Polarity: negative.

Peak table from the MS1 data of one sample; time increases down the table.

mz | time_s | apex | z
408.083 | 539 | 3.9e4 | -
133.014 | 541 | 1.3e5 | -
330.047 | 541 | 1.2e5 | -
209.990 | 541 | 9.2e4 | -
426.071 | 541 | 9.1e4 | -
406.044 | 541 | 6.3e4 | -
410.047 | 541 | 5.6e4 | -
230.998 | 541 | 5.5e4 | -
381.032 | 542 | 1.1e5 | -
408.060 | 542 | 2.9e5 | 1
118.015 | 542 | 8.7e4 | -
149.034 | 542 | 7.1e4 | -
266.060 | 542 | 6.8e4 | -
320.076 | 542 | 5.6e4 | -
343.029 | 542 | 5.1e4 | -
425.087 | 542 | 5.1e4 | -
483.081 | 542 | 4.3e4 | -
538.084 | 542 | 4.2e4 | -
339.058 | 544 | 5.3e5 | 1
148.033 | 544 | 2.5e5 | -
238.979 | 544 | 1.8e5 | -
278.999 | 544 | 1.8e5 | -
127.999 | 544 | 1.5e5 | -
435.079 | 544 | 1.4e5 | -
321.081 | 544 | 1.3e5 | -
371.084 | 544 | 1.3e5 | 1
232.984 | 544 | 1.3e5 | -
118.999 | 544 | 1.1e5 | -
397.026 | 544 | 9.8e4 | -
327.034 | 544 | 9.3e4 | 1
363.056 | 544 | 9.3e4 | -
441.089 | 544 | 8.4e4 | -
278.003 | 544 | 7.1e4 | -
333.045 | 544 | 6.5e4 | -
377.018 | 544 | 6.2e4 | -
331.049 | 544 | 5.8e4 | -
126.020 | 544 | 5.3e4 | -
276.073 | 544 | 4.9e4 | -
377.073 | 544 | 4.8e4 | -
363.038 | 545 | 3.1e5 | -
449.075 | 545 | 1.8e5 | 1
379.070 | 545 | 1.2e5 | -
356.032 | 545 | 4.4e4 | -
145.062 | 545 | 4.9e5 | -
245.031 | 545 | 4.6e5 | 1
341.073 | 545 | 3.6e5 | 1
119.035 | 545 | 3.5e5 | -
390.049 | 545 | 3.1e5 | 1
348.051 | 545 | 2.7e5 | -
219.176 | 545 | 2.7e5 | -
389.035 | 545 | 1.7e5 | -
391.068 | 545 | 1.4e5 | -
95.980 | 545 | 1.4e5 | -
360.027 | 545 | 1.2e5 | -
227.202 | 545 | 1.1e5 | -
247.046 | 545 | 1.0e5 | -
251.078 | 545 | 9.9e4 | -
479.086 | 545 | 9.0e4 | -
338.087 | 545 | 8.6e4 | -
259.046 | 545 | 7.9e4 | -
402.049 | 545 | 7.6e4 | -
698.084 | 545 | 6.8e4 | -
344.032 | 545 | 6.5e4 | -
409.009 | 545 | 6.4e4 | -
263.041 | 545 | 6.3e4 | -
445.080 | 545 | 6.3e4 | -
382.551 | 545 | 6.2e4 | -
327.017 | 545 | 5.9e4 | -
448.079 | 545 | 5.5e4 | -
288.976 | 545 | 5.3e4 | -
491.086 | 545 | 5.1e4 | -
407.029 | 545 | 4.9e4 | -
365.136 | 545 | 4.8e4 | -
361.023 | 546 | 4.2e5 | 1
390.999 | 546 | 7.1e4 | -
544.069 | 546 | 6.5e4 | -
348.063 | 547 | 5.3e5 | -
392.053 | 547 | 4.8e5 | -
540.054 | 547 | 4.5e5 | 1
210.034 | 547 | 3.2e5 | -
346.047 | 547 | 1.7e5 | -
347.061 | 547 | 1.6e5 | -
523.092 | 547 | 1.6e5 | -
405.049 | 547 | 1.5e5 | -
421.063 | 547 | 1.4e5 | -
429.049 | 547 | 1.2e5 | -
461.075 | 547 | 1.0e5 | -
335.009 | 547 | 9.4e4 | -
373.058 | 548 | 4.1e4 | -
369.057 | 548 | 4.6e5 | -
300.040 | 548 | 3.2e5 | -
350.063 | 548 | 3.1e5 | -
347.027 | 548 | 2.5e5 | -
372.031 | 548 | 2.5e5 | -
88.012 | 548 | 1.8e5 | -
407.045 | 548 | 1.5e5 | -
471.070 | 548 | 1.4e5 | -
551.071 | 549 | 5.5e4 | -
619.100 | 549 | 4.7e4 | 1
417.045 | 549 | 3.9e4 | -
233.031 | 550 | 3.5e5 | -
357.028 | 550 | 3.0e5 | -
524.082 | 550 | 2.4e5 | 1
361.059 | 550 | 2.4e5 | -
358.865 | 550 | 2.1e5 | -
390.037 | 551 | 2.7e5 | -
322.022 | 551 | 5.3e4 | -
359.074 | 551 | 4.1e4 | -
376.007 | 551 | 3.7e5 | -
386.113 | 551 | 3.2e5 | -
374.054 | 551 | 3.2e5 | -
392.037 | 551 | 2.5e5 | -
362.051 | 551 | 2.2e5 | -
350.051 | 553 | 5.0e5 | -
382.063 | 553 | 3.6e5 | -
565.038 | 553 | 2.6e5 | -
533.060 | 554 | 1.2e5 | -
421.080 | 554 | 2.4e5 | -
358.866 | 555 | 4.9e4 | -
375.015 | 555 | 2.8e5 | -
351.125 | 557 | 4.7e4 | -
415.081 | 557 | 4.3e4 | -
231.063 | 557 | 5.4e5 | -
571.055 | 558 | 3.9e5 | -
551.055 | 558 | 3.8e5 | -
551.034 | 558 | 3.5e5 | -
351.093 | 560 | 8.1e4 | -
452.981 | 560 | 6.0e4 | -
254.006 | 560 | 4.0e4 | -
255.233 | 560 | 4.4e5 | -
351.087 | 561 | 1.7e5 | -
351.023 | 561 | 9.1e4 | -
418.093 | 561 | 7.6e4 | -
351.100 | 561 | 6.0e4 | -
559.023 | 561 | 5.5e4 | -
329.016 | 561 | 4.4e4 | -
577.033 | 561 | 4.1e4 | -
437.021 | 561 | 4.1e5 | -
372.031 | 561 | 3.8e5 | -
557.060 | 562 | 1.1e5 | 1
381.025 | 562 | 9.2e4 | -
572.059 | 562 | 5.9e4 | 1
392.065 | 563 | 4.0e5 | -
587.029 | 564 | 4.8e4 | -
292.068 | 565 | 5.0e4 | -
423.079 | 565 | 4.7e4 | -
682.134 | 565 | 4.1e4 | -
355.067 | 565 | 4.0e4 | -
311.062 | 566 | 4.5e5 | -
394.017 | 567 | 5.4e5 | 1
234.992 | 567 | 4.3e5 | -
364.041 | 567 | 4.1e5 | -
357.027 | 567 | 2.9e5 | -
455.086 | 568 | 5.4e5 | 1
436.025 | 568 | 9.7e4 | -
359.225 | 568 | 6.3e4 | -
438.024 | 568 | 5.5e4 | -
358.868 | 568 | 5.2e4 | -
88.004 | 569 | 4.7e5 | -
361.059 | 569 | 3.4e5 | -
375.015 | 569 | 2.7e5 | -
543.061 | 571 | 1.5e5 | 1
542.065 | 571 | 8.7e4 | -
359.074 | 571 | 5.4e4 | -
688.115 | 571 | 4.3e4 | -
308.082 | 571 | 4.8e5 | -
635.147 | 571 | 3.4e5 | -
350.884 | 571 | 2.9e5 | -
245.031 | 571 | 2.5e5 | -
536.079 | 571 | 2.1e5 | -
359.067 | 573 | 1.5e5 | -
362.049 | 573 | 7.4e4 | -
506.055 | 573 | 7.0e4 | -
288.066 | 573 | 6.3e4 | -
657.128 | 573 | 5.9e4 | -
315.013 | 573 | 5.2e4 | -
503.084 | 573 | 5.2e4 | -
435.060 | 573 | 3.9e4 | -
482.109 | 573 | 4.9e5 | -
309.081 | 573 | 4.3e5 | -
254.992 | 573 | 3.9e5 | -
373.028 | 573 | 3.5e5 | -
407.064 | 573 | 3.0e5 | -
454.089 | 573 | 2.1e5 | -
490.095 | 574 | 1.1e5 | -
636.150 | 574 | 9.0e4 | -
359.014 | 574 | 4.8e4 | -
551.070 | 574 | 4.7e4 | -
520.064 | 574 | 4.4e4 | -
152.535 | 574 | 5.0e5 | -
346.048 | 574 | 2.7e5 | -
390.049 | 574 | 2.6e5 | -
489.098 | 574 | 2.1e5 | -
419.011 | 574 | 1.9e5 | -
483.113 | 576 | 8.1e4 | -
104.035 | 576 | 3.3e5 | -
328.059 | 576 | 2.6e5 | -
521.134 | 576 | 1.8e5 | -
409.046 | 576 | 1.8e5 | -
505.097 | 576 | 1.6e5 | -
